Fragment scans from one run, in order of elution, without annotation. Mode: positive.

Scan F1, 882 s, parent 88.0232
78.0005 47
79.0189 50
86.0055 100

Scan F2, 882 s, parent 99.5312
78.0012 5
87.0042 91
88.0043 25
88.0238 27
90.9482 11
96.0096 100
97.0092 69
97.0294 30
97.0521 6
98.0050 10

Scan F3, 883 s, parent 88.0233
77.9996 52
78.9994 45
86.0066 100

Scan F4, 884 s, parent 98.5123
77.9970 8
86.0063 4
87.0039 100
87.0537 2
88.0038 6
88.0221 4
90.9462 5
94.9940 2
95.0118 7
95.9875 2
96.0094 42
96.9917 2
97.0093 4

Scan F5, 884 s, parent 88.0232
77.9982 10
85.9348 15
86.0072 100

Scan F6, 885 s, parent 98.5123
77.9973 4
86.0084 4
86.1218 1
86.9813 4
87.0045 100
88.0225 7
90.0094 2
90.9449 6
91.9428 2
95.0111 2
96.0092 82
97.0098 8

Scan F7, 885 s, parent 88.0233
77.0034 25
77.9987 46
86.0068 100
86.1049 13
88.0227 17

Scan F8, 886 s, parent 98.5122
77.9981 4
82.0174 1
86.0064 4
86.9753 1
87.0042 100
87.0766 1
88.0047 5
90.9472 4
95.0115 4
96.0093 97
97.0095 6

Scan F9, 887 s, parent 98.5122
76.9998 1
78.0000 8
79.0186 1
86.0074 10
86.8682 1
87.0042 89
87.0446 2
90.0078 1
90.9479 6
95.0071 3
95.9739 1
96.0091 100
97.0105 7

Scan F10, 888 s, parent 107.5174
86.0070 100
88.9553 8
90.9475 8
95.0114 39
95.0323 8
96.0114 9
98.0101 12
98.9480 7
104.0167 13

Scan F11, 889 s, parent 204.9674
111.0579 14
129.0686 17
149.1348 10
160.0138 29
162.9728 13
172.0313 10
180.9762 14
185.0606 21
191.0564 11
192.0384 100
199.0439 11
199.0759 12
199.9559 17
201.0191 15

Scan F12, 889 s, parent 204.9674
118.9406 17
139.9913 21
149.0130 21
160.0180 51
169.0231 16
170.9436 18
172.0262 33
184.0523 27
185.0602 36
186.9569 69
187.0378 17
189.0558 17
192.0413 100
204.9648 18

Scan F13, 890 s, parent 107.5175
78.0006 36
86.0055 100
95.0140 32
97.0055 44
103.9527 31

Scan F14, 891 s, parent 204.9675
131.9729 45
146.9626 62
157.0559 36
160.0219 41
163.0020 36
167.0593 50
172.0220 37
175.0379 55
176.9758 58
185.0613 72
186.9342 65
186.9576 63
192.0396 100
204.9660 73

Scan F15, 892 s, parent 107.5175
86.0083 100
87.0036 76
95.0113 71
96.0113 53
97.0104 76
104.0136 74

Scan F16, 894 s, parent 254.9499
89.0600 14
168.9395 15
183.9156 25
201.9269 29
205.8899 24
213.9223 100
214.8751 13
218.9426 19
229.0435 15
231.9382 34
234.9551 35
236.9422 46
239.9266 18
254.9501 31

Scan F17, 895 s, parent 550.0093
95.0062 5
113.9627 4
115.9590 19
131.9723 5
133.9701 20
151.9812 5
321.9271 4
525.9993 7
526.9963 100
527.2682 4
527.4935 18
528.0014 9
536.9932 8
538.5096 11

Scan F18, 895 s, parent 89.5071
77.9978 7
86.0085 3
86.8999 1
87.0041 100
87.0652 1
87.9985 2

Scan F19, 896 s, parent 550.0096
115.9595 33
133.9696 30
166.0286 5
184.9480 6
247.9344 10
470.9847 5
525.9966 7
526.9926 100
527.3864 7
527.4899 24
527.9941 14
536.9965 13
538.4985 20
538.9973 6

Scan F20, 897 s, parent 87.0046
84.9581 38
87.0046 100

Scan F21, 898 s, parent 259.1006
115.0561 3
128.0629 3
141.0723 2
145.0661 4
171.0826 3
173.0611 5
185.0594 2
201.0523 3
202.0622 2
229.0491 10
230.0523 3
234.9553 3
243.0636 4
259.0973 100

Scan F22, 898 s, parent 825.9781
165.0201 7
257.9551 8
259.9547 10
263.9042 11
337.9062 14
447.9142 9
469.9258 13
471.9125 12
581.9310 17
693.9495 14
703.6599 7
745.1693 7
790.0008 7
825.9692 100

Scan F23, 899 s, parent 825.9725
191.9576 13
355.9388 16
365.9549 16
469.9258 39
470.9056 13
471.9012 13
531.9013 14
581.9302 18
693.9375 16
695.9409 13
711.8477 14
759.6018 14
765.8757 14
825.9665 100

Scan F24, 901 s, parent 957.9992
761.9506 10
770.9045 10
779.3568 6
820.5569 5
821.1951 15
829.6928 12
851.8666 11
887.9567 10
889.0212 9
907.8490 8
922.0056 8
949.9327 10
957.9881 100

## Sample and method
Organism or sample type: Citrus sinensis
Acquired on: maXis 4G
Study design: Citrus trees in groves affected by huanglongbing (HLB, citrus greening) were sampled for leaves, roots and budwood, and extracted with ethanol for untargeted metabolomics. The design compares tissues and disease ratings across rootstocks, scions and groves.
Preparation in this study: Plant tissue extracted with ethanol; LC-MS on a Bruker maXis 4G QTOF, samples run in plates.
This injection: genotype: rootstock: Swingle; strain: Hamlin; material: Roots; hlb disease rating: 1
Study: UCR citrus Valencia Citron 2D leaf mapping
